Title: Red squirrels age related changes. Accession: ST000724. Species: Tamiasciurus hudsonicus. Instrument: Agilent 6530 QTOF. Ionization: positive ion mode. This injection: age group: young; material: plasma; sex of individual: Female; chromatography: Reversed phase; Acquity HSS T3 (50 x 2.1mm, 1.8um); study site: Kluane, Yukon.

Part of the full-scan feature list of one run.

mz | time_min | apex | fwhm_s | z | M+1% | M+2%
179.143 | 20.55 | 5.8e3 | 5 | - | - | -
277.184 | 20.59 | 6.0e3 | 4 | - | - | -
431.279 | 20.60 | 1.1e4 | 5 | 1 | 29 | -
373.275 | 20.61 | 1.5e4 | 5 | 1 | 28 | -
691.405 | 20.61 | 1.0e4 | 5 | 1 | 44 | 14
355.264 | 20.61 | 7.9e3 | 5 | 1 | 30 | -
536.336 | 20.61 | 6.0e3 | 10 | 1 | 33 | -
457.369 | 20.61 | 5.5e3 | 4 | 1 | 35 | -
426.323 | 20.61 | 3.9e3 | 4 | 1 | 36 | -
224.126 | 20.61 | 3.7e3 | 6 | 2 | 26 | -
237.186 | 20.61 | 2.9e3 | 5 | - | - | -
163.076 | 20.62 | 5.0e3 | 7 | 1 | 15 | -
365.224 | 20.64 | 4.8e3 | 4 | - | - | -
349.235 | 20.64 | 3.0e3 | 8 | - | - | -
359.221 | 20.68 | 9.9e3 | 5 | 1 | 25 | -
319.227 | 20.69 | 1.4e4 | 5 | 1 | 24 | 11
398.327 | 20.70 | 8.7e3 | 9 | 1 | 29 | -
355.228 | 20.70 | 5.3e3 | 4 | - | - | -
339.194 | 20.70 | 5.0e3 | 4 | 1 | 27 | -
317.211 | 20.71 | 9.8e3 | 5 | - | - | -
311.222 | 20.71 | 6.1e3 | 8 | - | - | -
357.277 | 20.71 | 4.9e3 | 5 | 1 | 27 | -
318.219 | 20.71 | 3.4e3 | 6 | - | - | -
339.246 | 20.71 | 2.9e3 | 5 | - | - | -
415.282 | 20.71 | 2.9e3 | 4 | - | - | -
300.290 | 20.72 | 1.6e4 | 5 | 1 | 24 | 5
282.278 | 20.73 | 3.9e3 | 4 | - | - | -
267.178 | 20.73 | 3.7e3 | 3 | - | - | -
289.157 | 20.74 | 8.5e3 | 5 | - | - | -
142.968 | 20.76 | 4.2e3 | 30 | - | - | -
113.964 | 20.76 | 4.2e3 | 133 | - | - | -
140.990 | 20.76 | 3.6e3 | 4 | - | - | -
293.211 | 20.77 | 8.3e3 | 9 | 1 | 20 | -
129.980 | 20.78 | 3.1e3 | 66 | - | - | -
579.293 | 20.81 | 5.0e3 | 3 | - | - | -
149.023 | 20.81 | 1.1e4 | 5 | - | - | -
57.070 | 20.82 | 4.2e3 | 6 | - | - | -
249.182 | 20.82 | 4.0e3 | 6 | 1 | 18 | -
536.335 | 20.83 | 3.6e3 | 5 | 1 | 28 | -
337.236 | 20.84 | 2.8e3 | 12 | - | - | -
373.235 | 20.86 | 6.5e3 | 6 | 1 | 27 | -
345.230 | 20.86 | 8.1e3 | 4 | - | - | -
211.110 | 20.86 | 5.0e3 | 4 | 1 | 15 | 29
312.231 | 20.86 | 2.6e3 | 5 | - | - | -
346.237 | 20.87 | 1.2e4 | 4 | 1 | 27 | -
368.221 | 20.87 | 1.2e4 | 4 | 1 | 30 | 6
328.227 | 20.88 | 5.4e3 | 3 | - | - | -
313.144 | 20.89 | 1.3e4 | 5 | 1 | 22 | -
281.247 | 20.89 | 1.1e4 | 4 | 1 | 20 | 6
299.257 | 20.89 | 4.0e3 | 3 | - | - | -
198.625 | 20.89 | 3.1e3 | 4 | 2 | 41 | -
355.218 | 20.89 | 2.8e3 | 5 | 1 | 29 | -
91.054 | 20.90 | 3.7e3 | 4 | - | - | -
386.327 | 20.91 | 3.5e3 | 5 | - | - | -
333.211 | 20.91 | 3.0e3 | 4 | - | - | -
291.226 | 20.94 | 5.8e3 | 5 | 1 | 18 | -
269.211 | 20.96 | 5.2e3 | 7 | - | - | -
205.086 | 20.96 | 1.7e4 | 5 | 1 | 15 | -
149.023 | 20.97 | 1.4e4 | 5 | 1 | 10 | -
579.294 | 20.97 | 7.5e3 | 4 | 1 | 33 | 10
447.312 | 20.97 | 3.8e3 | 5 | 1 | 46 | -
251.146 | 20.99 | 3.4e3 | 4 | - | - | -
140.992 | 21.00 | 4.4e3 | 14 | - | - | -
330.338 | 21.00 | 3.6e3 | 5 | 1 | 32 | -
257.212 | 21.01 | 2.7e3 | 7 | - | - | -
315.197 | 21.02 | 1.7e4 | 5 | 1 | 22 | -
337.179 | 21.03 | 1.2e4 | 5 | 1 | 20 | -
337.230 | 21.03 | 6.0e3 | 6 | - | - | -
555.304 | 21.06 | 3.4e3 | 4 | 1 | 32 | -
323.203 | 21.06 | 2.7e3 | 5 | - | - | -
142.972 | 21.06 | 3.4e3 | 14 | - | - | -
457.368 | 21.07 | 1.6e4 | 4 | 1 | 36 | -
475.377 | 21.07 | 4.9e3 | 4 | - | - | -
577.343 | 21.07 | 3.6e3 | 4 | 1 | 31 | -
235.169 | 21.07 | 3.5e3 | 6 | - | - | -
305.246 | 21.09 | 4.2e3 | 5 | 1 | 24 | -
345.240 | 21.09 | 3.3e3 | 6 | - | - | -
197.190 | 21.10 | 3.0e3 | 5 | - | - | -
531.364 | 21.10 | 2.6e3 | 4 | 1 | 40 | -
239.165 | 21.11 | 1.2e4 | 3 | 1 | 12 | -
378.241 | 21.11 | 8.9e3 | 6 | - | - | -
297.240 | 21.11 | 3.0e3 | 9 | - | - | -
391.246 | 21.12 | 5.9e3 | 7 | 1 | 27 | -
195.114 | 21.12 | 2.6e3 | 3 | - | - | -
140.994 | 21.13 | 4.1e3 | 8 | - | - | -
359.248 | 21.13 | 2.8e3 | 3 | - | - | -
393.262 | 21.16 | 4.8e3 | 5 | 1 | 28 | -
313.220 | 21.16 | 3.1e3 | 6 | - | - | -
337.237 | 21.16 | 8.2e3 | 14 | 1 | 23 | -
317.212 | 21.16 | 4.8e3 | 11 | - | - | -
309.206 | 21.17 | 6.2e3 | 3 | 1 | 24 | -
423.222 | 21.18 | 1.7e4 | 3 | 1 | 28 | -
401.238 | 21.18 | 4.0e3 | 4 | 1 | 29 | -
335.221 | 21.18 | 3.1e3 | 6 | - | - | -
448.343 | 21.21 | 8.2e3 | 4 | - | - | -
313.137 | 21.21 | 3.0e3 | 4 | 1 | 27 | -
341.214 | 21.22 | 3.1e3 | 6 | - | - | -
445.258 | 21.22 | 2.6e3 | 6 | - | - | -
253.216 | 21.24 | 1.1e4 | 5 | 1 | 20 | -
271.226 | 21.24 | 4.6e3 | 7 | - | - | -
378.258 | 21.26 | 6.9e3 | 4 | 1 | 30 | -
562.348 | 21.27 | 5.4e3 | 5 | 1 | 37 | -
391.247 | 21.27 | 4.6e3 | 5 | - | - | -
540.366 | 21.29 | 1.0e4 | 5 | 1 | 35 | 8
317.210 | 21.29 | 1.0e4 | 5 | - | - | -
317.263 | 21.29 | 1.0e4 | 4 | - | - | -
673.465 | 21.29 | 9.1e3 | 3 | - | - | -
358.207 | 21.29 | 6.2e3 | 4 | - | - | -
183.174 | 21.29 | 5.1e3 | 4 | 1 | 18 | -
243.194 | 21.29 | 4.7e3 | 4 | - | - | -
361.237 | 21.29 | 4.0e3 | 9 | 1 | 26 | -
402.212 | 21.29 | 3.0e3 | 4 | - | - | -
336.240 | 21.29 | 3.0e3 | 3 | - | - | -
401.225 | 21.29 | 2.8e3 | 5 | - | - | -
371.206 | 21.29 | 2.7e3 | 4 | 1 | 27 | -
355.218 | 21.30 | 1.3e4 | 4 | - | - | -
198.625 | 21.30 | 1.2e4 | 4 | - | - | -
309.206 | 21.30 | 1.2e4 | 4 | 1 | 17 | -
178.113 | 21.30 | 1.0e4 | 4 | 2 | 19 | -
263.235 | 21.30 | 5.2e3 | 3 | 1 | 20 | -
318.218 | 21.30 | 3.7e3 | 2 | - | - | -
334.294 | 21.30 | 3.6e3 | 3 | - | - | -
283.239 | 21.30 | 3.6e3 | 4 | - | - | -
199.130 | 21.30 | 3.1e3 | 3 | - | - | -
269.211 | 21.31 | 9.0e3 | 5 | 1 | 19 | -
402.358 | 21.33 | 1.3e4 | 4 | 1 | 29 | 5
371.325 | 21.34 | 4.2e3 | 4 | - | - | -
325.236 | 21.34 | 3.2e3 | 6 | - | - | -
349.236 | 21.35 | 3.3e3 | 9 | - | - | -
353.235 | 21.36 | 5.7e3 | 3 | - | - | -
413.268 | 21.36 | 4.8e3 | 4 | 1 | 35 | -
687.370 | 21.36 | 3.5e3 | 5 | 1 | 35 | 22
373.265 | 21.36 | 3.7e3 | 4 | - | - | -
657.396 | 21.37 | 6.6e3 | 4 | 1 | 37 | -
427.285 | 21.38 | 4.4e3 | 3 | 1 | 39 | -
468.310 | 21.41 | 1.0e4 | 4 | 1 | 26 | -
490.293 | 21.41 | 3.2e3 | 4 | - | - | -
492.310 | 21.41 | 3.0e3 | 4 | 1 | 41 | 17
253.631 | 21.41 | 2.6e3 | 3 | - | - | -
341.211 | 21.42 | 8.1e3 | 4 | 1 | 24 | -
294.212 | 21.46 | 2.8e3 | 5 | - | - | -
311.198 | 21.46 | 2.8e3 | 3 | - | - | -
255.232 | 21.46 | 1.3e4 | 4 | 1 | 19 | -
297.242 | 21.46 | 9.4e3 | 5 | 1 | 20 | -
335.212 | 21.46 | 4.1e3 | 3 | - | - | -
249.183 | 21.46 | 3.4e3 | 14 | - | - | -
313.234 | 21.46 | 3.1e3 | 4 | - | - | -
271.225 | 21.46 | 2.8e3 | 3 | - | - | -
247.227 | 21.47 | 8.3e3 | 4 | 1 | 16 | -
507.311 | 21.48 | 4.4e3 | 4 | 1 | 38 | -
657.398 | 21.49 | 7.9e3 | 4 | 1 | 46 | -
343.134 | 21.50 | 3.1e3 | 3 | - | - | -
421.234 | 21.51 | 9.5e3 | 4 | 1 | 24 | -
557.382 | 21.51 | 6.5e3 | 3 | 1 | 36 | -
373.239 | 21.51 | 3.0e3 | 6 | - | - | -
517.390 | 21.51 | 2.9e3 | 3 | - | - | -
399.253 | 21.52 | 4.1e3 | 5 | - | - | -
225.184 | 21.52 | 2.7e3 | 5 | - | - | -
307.226 | 21.53 | 4.2e3 | 6 | - | - | -
335.227 | 21.53 | 2.8e3 | 3 | - | - | -
427.284 | 21.55 | 1.7e4 | 4 | 1 | 29 | -
493.362 | 21.55 | 1.1e4 | 3 | 1 | 32 | -
405.297 | 21.55 | 4.9e3 | 3 | - | - | -
471.378 | 21.55 | 4.7e3 | 3 | - | - | -
398.363 | 21.55 | 3.1e3 | 4 | - | - | -
777.403 | 21.56 | 1.5e4 | 6 | 1 | 45 | 14
561.379 | 21.56 | 1.0e4 | 7 | 1 | 35 | 10
387.288 | 21.56 | 2.7e3 | 2 | - | - | -
772.448 | 21.56 | 2.6e3 | 8 | 1 | 58 | -
299.202 | 21.57 | 8.1e3 | 4 | 1 | 23 | -
253.216 | 21.57 | 5.2e3 | 3 | - | - | -
393.262 | 21.57 | 4.8e3 | 6 | - | - | -
207.175 | 21.57 | 4.0e3 | 4 | - | - | -
142.979 | 21.57 | 2.8e3 | 4 | - | - | -
475.307 | 21.57 | 5.1e3 | 6 | 1 | 31 | -
325.238 | 21.58 | 1.2e4 | 5 | - | - | -
307.231 | 21.59 | 4.1e3 | 10 | - | - | -
443.262 | 21.60 | 7.2e3 | 8 | 1 | 28 | -
455.318 | 21.60 | 6.4e3 | 3 | 1 | 31 | -
333.180 | 21.60 | 3.8e3 | 4 | - | - | -
187.606 | 21.60 | 3.3e3 | 4 | 2 | 30 | -
255.228 | 21.60 | 3.2e3 | 6 | - | - | -
433.329 | 21.60 | 3.1e3 | 3 | - | - | -
361.236 | 21.61 | 5.3e3 | 5 | - | - | -
187.603 | 21.61 | 2.8e3 | 9 | - | - | -
513.353 | 21.62 | 4.1e3 | 4 | - | - | -
368.351 | 21.64 | 4.1e3 | 4 | - | - | -
263.198 | 21.64 | 3.8e3 | 7 | - | - | -
253.632 | 21.65 | 1.6e4 | 4 | 2 | 29 | -
287.236 | 21.65 | 4.4e3 | 4 | 1 | 33 | 22
527.335 | 21.65 | 2.6e3 | 5 | - | - | -
357.261 | 21.66 | 1.3e4 | 3 | 1 | 23 | -
440.315 | 21.66 | 3.9e3 | 5 | 1 | 40 | -
564.308 | 21.68 | 7.4e3 | 4 | 1 | 35 | -
290.639 | 21.68 | 4.5e3 | 4 | - | - | -
341.210 | 21.69 | 8.4e3 | 8 | 1 | 26 | -
414.358 | 21.69 | 8.2e3 | 3 | - | - | -
373.236 | 21.69 | 4.7e3 | 8 | 1 | 32 | -
285.223 | 21.70 | 6.0e3 | 4 | 1 | 25 | -
255.232 | 21.70 | 5.0e3 | 5 | 1 | 24 | -
540.309 | 21.70 | 3.4e3 | 5 | - | - | -
101.965 | 21.70 | 3.0e3 | 31 | - | - | -
518.325 | 21.71 | 1.1e4 | 5 | 1 | 30 | -
277.216 | 21.71 | 1.1e4 | 4 | - | - | -
351.186 | 21.71 | 5.5e3 | 4 | - | - | -
282.278 | 21.71 | 5.4e3 | 3 | - | - | -
351.250 | 21.71 | 3.5e3 | 36 | - | - | -
401.288 | 21.72 | 7.3e3 | 4 | - | - | -
383.226 | 21.72 | 5.5e3 | 4 | 1 | 40 | -
313.237 | 21.72 | 3.8e3 | 2 | 1 | 25 | -
309.234 | 21.72 | 3.4e3 | 4 | - | - | -
500.279 | 21.72 | 1.3e4 | 3 | 1 | 33 | -
293.210 | 21.72 | 1.3e4 | 5 | 1 | 19 | -
142.983 | 21.72 | 3.2e3 | 12 | - | - | -
522.263 | 21.72 | 2.9e3 | 4 | 1 | 37 | -
241.214 | 21.72 | 2.8e3 | 7 | - | - | -
253.215 | 21.72 | 2.7e3 | 5 | - | - | -
266.640 | 21.73 | 9.4e3 | 5 | 2 | 39 | -
337.239 | 21.73 | 3.4e3 | 16 | - | - | -
271.226 | 21.73 | 2.7e3 | 5 | - | - | -
232.169 | 21.74 | 3.5e3 | 4 | - | - | -
371.294 | 21.75 | 8.9e3 | 4 | - | - | -
145.955 | 21.75 | 8.6e3 | 38 | - | - | -
116.986 | 21.75 | 7.1e3 | 108 | - | - | -
389.305 | 21.75 | 6.2e3 | 3 | 1 | 33 | -
261.150 | 21.75 | 5.4e3 | 3 | - | - | -
186.982 | 21.76 | 8.2e3 | 35 | - | - | -
307.232 | 21.76 | 3.9e3 | 5 | - | - | -
425.235 | 21.76 | 3.6e3 | 2 | - | - | -
372.303 | 21.76 | 3.3e3 | 6 | - | - | -
452.372 | 21.76 | 3.0e3 | 3 | - | - | -
99.970 | 21.77 | 8.0e3 | 35 | - | - | -
445.309 | 21.77 | 5.2e3 | 5 | 1 | 32 | -
452.278 | 21.77 | 2.7e3 | 4 | - | - | -
249.183 | 21.77 | 3.1e3 | 5 | - | - | -
323.237 | 21.78 | 5.5e3 | 5 | - | - | -
282.279 | 21.78 | 5.5e3 | 3 | - | - | -
287.222 | 21.79 | 1.3e4 | 4 | 1 | 14 | -
304.246 | 21.79 | 1.2e4 | 3 | - | - | -
335.213 | 21.79 | 7.5e3 | 7 | - | - | -
140.994 | 21.79 | 6.7e3 | 36 | - | - | -
346.240 | 21.79 | 4.2e3 | 4 | - | - | -
168.099 | 21.79 | 3.8e3 | 3 | - | - | -
332.281 | 21.79 | 3.7e3 | 3 | - | - | -
140.961 | 21.79 | 3.4e3 | 38 | - | - | -
342.300 | 21.79 | 3.1e3 | 3 | - | - | -
405.300 | 21.80 | 8.2e3 | 3 | - | - | -
723.516 | 21.80 | 2.9e3 | 3 | - | - | -
368.228 | 21.81 | 5.2e3 | 3 | - | - | -
655.386 | 21.81 | 3.3e3 | 3 | - | - | -
791.454 | 21.81 | 3.1e3 | 3 | 1 | 42 | -
807.572 | 21.81 | 2.9e3 | 3 | - | - | -
293.213 | 21.82 | 7.9e3 | 3 | - | - | -
410.327 | 21.82 | 7.1e3 | 3 | - | - | -
375.286 | 21.82 | 4.0e3 | 3 | - | - | -
369.381 | 21.82 | 3.5e3 | 3 | - | - | -
489.336 | 21.82 | 3.2e3 | 5 | 1 | 47 | -
411.322 | 21.82 | 2.7e3 | 3 | - | - | -
473.245 | 21.82 | 5.1e3 | 4 | 1 | 36 | -
631.423 | 21.82 | 3.4e3 | 2 | - | - | -
377.189 | 21.82 | 3.2e3 | 3 | - | - | -
430.390 | 21.83 | 1.2e4 | 3 | 1 | 31 | -
402.238 | 21.83 | 1.0e4 | 3 | - | - | -
359.196 | 21.83 | 8.0e3 | 3 | - | - | -
366.215 | 21.83 | 4.3e3 | 4 | - | - | -
298.626 | 21.83 | 3.6e3 | 3 | - | - | -
285.139 | 21.84 | 1.6e4 | 4 | - | - | -
298.134 | 21.84 | 1.6e4 | 4 | 1 | 23 | 41
367.227 | 21.84 | 9.4e3 | 4 | - | - | -
140.583 | 21.84 | 6.5e3 | 5 | - | - | -
328.153 | 21.84 | 5.0e3 | 4 | - | - | -
318.149 | 21.84 | 5.0e3 | 4 | - | - | -
461.294 | 21.84 | 4.7e3 | 4 | 1 | 40 | -
622.270 | 21.84 | 3.8e3 | 3 | - | - | -
443.271 | 21.84 | 3.4e3 | 9 | - | - | -
439.765 | 21.84 | 3.2e3 | 3 | - | - | -
299.627 | 21.84 | 3.1e3 | 4 | - | - | -
559.363 | 21.84 | 2.8e3 | 3 | - | - | -
477.281 | 21.84 | 2.8e3 | 2 | - | - | -
394.210 | 21.85 | 1.7e4 | 3 | - | - | -
307.121 | 21.85 | 8.9e3 | 3 | 1 | 15 | -
361.237 | 21.85 | 7.9e3 | 4 | - | - | -
245.150 | 21.85 | 7.6e3 | 4 | 1 | 17 | -
263.232 | 21.85 | 6.6e3 | 3 | - | - | -
327.227 | 21.85 | 6.0e3 | 5 | - | - | -
523.267 | 21.85 | 5.9e3 | 5 | - | - | -
271.159 | 21.85 | 5.8e3 | 4 | - | - | -
506.324 | 21.85 | 5.5e3 | 4 | 1 | 43 | 17
296.204 | 21.85 | 5.2e3 | 4 | - | - | -
395.218 | 21.85 | 4.7e3 | 3 | - | - | -
286.135 | 21.85 | 4.4e3 | 4 | - | - | -
326.172 | 21.85 | 4.1e3 | 4 | - | - | -
325.226 | 21.85 | 4.1e3 | 3 | - | - | -
201.184 | 21.85 | 3.9e3 | 4 | - | - | -
104.107 | 21.85 | 3.9e3 | 6 | - | - | -
394.325 | 21.85 | 3.4e3 | 3 | - | - | -
74.097 | 21.85 | 3.3e3 | 4 | - | - | -
295.134 | 21.85 | 3.1e3 | 4 | - | - | -
362.245 | 21.85 | 2.9e3 | 4 | - | - | -
598.271 | 21.85 | 2.9e3 | 6 | 1 | 35 | 39
493.315 | 21.85 | 2.8e3 | 4 | - | - | -
407.186 | 21.86 | 1.3e4 | 3 | 1 | 24 | 14
307.227 | 21.86 | 9.0e3 | 6 | - | - | -
161.097 | 21.86 | 4.8e3 | 5 | - | - | -
535.341 | 21.86 | 4.3e3 | 2 | 1 | 47 | -
512.336 | 21.86 | 4.1e3 | 4 | - | - | -
529.309 | 21.86 | 3.7e3 | 3 | - | - | -
400.378 | 21.86 | 3.4e3 | 4 | - | - | -
297.130 | 21.86 | 3.2e3 | 4 | - | - | -
278.640 | 21.87 | 1.4e4 | 6 | 2 | 32 | -
643.421 | 21.87 | 9.2e3 | 3 | 1 | 48 | -
501.290 | 21.87 | 6.2e3 | 2 | - | - | -
522.265 | 21.87 | 5.3e3 | 3 | - | - | -
679.441 | 21.87 | 4.5e3 | 3 | 1 | 49 | 30
308.226 | 21.87 | 3.0e3 | 7 | - | - | -
717.399 | 21.87 | 2.9e3 | 3 | 1 | 54 | -
748.418 | 21.87 | 2.9e3 | 3 | - | - | -
504.308 | 21.87 | 1.1e4 | 3 | 1 | 30 | -
201.095 | 21.87 | 4.1e3 | 4 | - | - | -
373.236 | 21.87 | 3.2e3 | 3 | - | - | -
311.222 | 21.87 | 3.1e3 | 3 | - | - | -
260.640 | 21.87 | 2.9e3 | 2 | - | - | -
431.317 | 21.88 | 8.0e3 | 2 | - | - | -
453.301 | 21.88 | 6.8e3 | 3 | 1 | 33 | -
299.259 | 21.88 | 5.1e3 | 4 | - | - | -
182.983 | 21.89 | 3.3e3 | 5 | - | - | -
987.636 | 21.91 | 4.7e3 | 3 | 1 | 59 | -
895.522 | 21.91 | 3.4e3 | 3 | - | - | -
916.497 | 21.92 | 1.1e4 | 4 | 1 | 52 | -
811.355 | 21.92 | 8.7e3 | 2 | 1 | 47 | -
910.482 | 21.92 | 6.8e3 | 4 | 1 | 52 | 26
237.210 | 21.92 | 3.7e3 | 3 | - | - | -
437.186 | 21.92 | 2.7e3 | 3 | - | - | -
463.285 | 21.92 | 2.7e3 | 3 | - | - | -
815.355 | 21.92 | 8.2e3 | 3 | 1 | 38 | 66
597.316 | 21.92 | 6.4e3 | 3 | - | - | -
783.425 | 21.92 | 6.1e3 | 2 | - | - | -
823.380 | 21.92 | 5.5e3 | 4 | 1 | 49 | -
777.415 | 21.92 | 5.3e3 | 2 | - | - | -
810.348 | 21.92 | 5.2e3 | 4 | - | - | -
803.406 | 21.92 | 4.8e3 | 4 | - | - | -
167.072 | 21.92 | 4.1e3 | 3 | - | - | -
429.299 | 21.95 | 9.7e3 | 3 | 1 | 31 | -
267.144 | 21.95 | 6.8e3 | 3 | 2 | 34 | -
295.225 | 21.95 | 4.6e3 | 3 | - | - | -
431.316 | 21.96 | 1.3e4 | 4 | 1 | 30 | -
343.226 | 21.96 | 5.4e3 | 3 | - | - | -
373.237 | 21.96 | 5.1e3 | 2 | - | - | -
126.985 | 21.96 | 5.0e3 | 11 | - | - | -
182.984 | 21.96 | 4.8e3 | 11 | - | - | -
303.231 | 21.96 | 4.0e3 | 3 | - | - | -
482.323 | 21.96 | 3.6e3 | 2 | 1 | 44 | -
285.225 | 21.96 | 3.5e3 | 3 | - | - | -
274.626 | 21.96 | 3.0e3 | 2 | - | - | -
293.217 | 21.96 | 3.0e3 | 2 | - | - | -
302.223 | 21.97 | 8.9e3 | 3 | - | - | -
453.299 | 21.97 | 8.9e3 | 2 | - | - | -
454.385 | 21.97 | 6.0e3 | 2 | - | - | -
158.998 | 21.97 | 4.7e3 | 11 | - | - | -
298.253 | 21.97 | 2.8e3 | 2 | - | - | -
97.970 | 21.97 | 2.6e3 | 11 | - | - | -
503.337 | 21.97 | 5.7e3 | 5 | - | - | -
101.965 | 21.97 | 4.1e3 | 12 | - | - | -
277.214 | 21.97 | 3.7e3 | 4 | - | - | -
128.987 | 21.97 | 3.2e3 | 11 | - | - | -
477.156 | 21.98 | 1.3e4 | 3 | - | - | -
341.265 | 21.98 | 1.2e4 | 2 | - | - | -
305.246 | 21.98 | 8.1e3 | 11 | - | - | -
283.231 | 21.98 | 7.2e3 | 2 | - | - | -
279.232 | 21.98 | 6.7e3 | 7 | - | - | -
455.173 | 21.98 | 6.6e3 | 3 | - | - | -
345.240 | 21.98 | 6.2e3 | 5 | - | - | -
307.241 | 21.98 | 2.9e3 | 3 | - | - | -
342.273 | 21.98 | 2.8e3 | 3 | - | - | -
499.376 | 21.99 | 5.1e3 | 3 | - | - | -
329.246 | 21.99 | 3.8e3 | 4 | - | - | -
468.754 | 21.99 | 2.7e3 | 3 | - | - | -
600.281 | 22.00 | 8.4e3 | 4 | - | - | -
602.283 | 22.00 | 3.7e3 | 4 | 1 | 34 | -
801.988 | 22.01 | 1.4e4 | 2 | 2 | 77 | -
287.634 | 22.01 | 1.3e4 | 4 | 2 | 31 | -
798.980 | 22.01 | 1.3e4 | 2 | 2 | 91 | -
289.633 | 22.01 | 1.0e4 | 4 | 2 | 49 | -
604.294 | 22.01 | 8.2e3 | 4 | 1 | 55 | 21
549.310 | 22.01 | 8.0e3 | 2 | 1 | 38 | -
548.801 | 22.01 | 6.3e3 | 3 | - | - | -
558.296 | 22.01 | 6.0e3 | 3 | 1 | 50 | -
287.134 | 22.01 | 4.9e3 | 4 | - | - | -
270.279 | 22.01 | 4.8e3 | 4 | - | - | -
487.322 | 22.01 | 4.8e3 | 7 | - | - | -
610.307 | 22.01 | 4.7e3 | 4 | - | - | -
546.797 | 22.01 | 3.9e3 | 2 | - | - | -
549.802 | 22.01 | 3.7e3 | 2 | 2 | 82 | -
547.801 | 22.01 | 3.6e3 | 3 | - | - | -
271.661 | 22.01 | 3.3e3 | 2 | - | - | -
806.966 | 22.01 | 2.9e3 | 3 | 2 | 73 | -
594.267 | 22.01 | 2.8e3 | 5 | 1 | 43 | 46
548.319 | 22.02 | 1.6e4 | 3 | - | - | -
184.073 | 22.02 | 5.3e3 | 4 | - | - | -
380.254 | 22.02 | 4.5e3 | 7 | - | - | -
